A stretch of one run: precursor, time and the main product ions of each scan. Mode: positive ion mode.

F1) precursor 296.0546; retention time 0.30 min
70.031 105
86.067 225
89.009 150
104.079 999
112.869 287
114.866 200
116.044 200
118.060 130
135.031 330
161.975 175
230.124 164
236.978 219
258.121 77
296.053 82

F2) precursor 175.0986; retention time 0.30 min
70.032 999
71.016 26
71.035 54
72.048 46
87.013 29
98.031 49
112.058 43
113.044 36
116.044 135
118.060 199
128.080 44
130.073 275
158.072 56
175.100 71

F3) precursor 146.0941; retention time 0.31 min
58.032 31
60.046 43
84.013 596
84.050 220
86.030 54
87.014 999
88.016 47
102.028 38
130.025 20
144.077 338
146.094 484

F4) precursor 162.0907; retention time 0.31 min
60.046 22
70.033 15
84.012 34
84.998 488
86.002 16
98.031 53
101.032 53
102.063 687
103.011 609
103.066 21
104.014 36
160.076 19
160.111 62
162.091 999

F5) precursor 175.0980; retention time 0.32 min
70.032 999
71.016 30
71.034 40
72.048 42
84.013 42
84.050 55
98.032 54
113.044 58
116.044 115
118.059 93
128.082 59
130.072 172
158.069 59
175.098 44

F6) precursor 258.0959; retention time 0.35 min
84.050 83
86.066 274
98.955 120
104.079 670
114.064 68
124.014 752
124.974 999
125.017 66
130.061 38
138.067 74
155.096 45
166.041 119
184.054 595
258.095 60

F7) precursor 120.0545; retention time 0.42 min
65.005 21
77.007 516
78.010 51
91.024 386
93.040 38
95.020 258
96.023 30
102.018 96
103.026 999
104.029 108
105.017 287
106.019 27
118.039 60
120.055 188

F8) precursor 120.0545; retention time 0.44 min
77.007 455
78.011 44
91.024 349
92.028 51
93.038 34
95.020 230
102.019 79
103.026 999
104.030 118
105.017 340
106.020 30
118.039 108
120.054 119

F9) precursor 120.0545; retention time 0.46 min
65.005 26
77.007 477
78.010 48
91.024 436
92.028 42
93.040 31
95.020 214
102.018 69
103.026 999
104.029 136
105.017 294
117.031 31
118.038 77
120.054 168

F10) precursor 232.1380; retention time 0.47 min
84.013 143
84.050 42
84.998 999
86.001 54
86.066 56
102.063 36
130.024 75
144.078 78
159.069 40
168.080 44
170.096 39
173.061 79
230.113 257
232.138 57

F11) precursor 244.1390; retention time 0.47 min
83.018 46
84.050 140
84.998 999
86.002 37
86.066 37
109.996 37
140.083 38
141.079 50
144.078 82
166.067 40
179.097 75
185.061 136
242.142 97
244.138 80

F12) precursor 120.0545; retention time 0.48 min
65.005 34
77.007 532
78.010 52
91.024 409
92.027 32
93.040 32
95.019 145
102.018 85
103.026 999
104.029 122
105.017 310
118.039 87
120.055 157

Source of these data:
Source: Agaricus albolutescens
Mass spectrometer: impact HD
Run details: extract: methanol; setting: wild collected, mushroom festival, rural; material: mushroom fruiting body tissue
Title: Mount Pisgah Mushrooms 2019 Samples
Tags: Mushrooms, Mount Pisgah
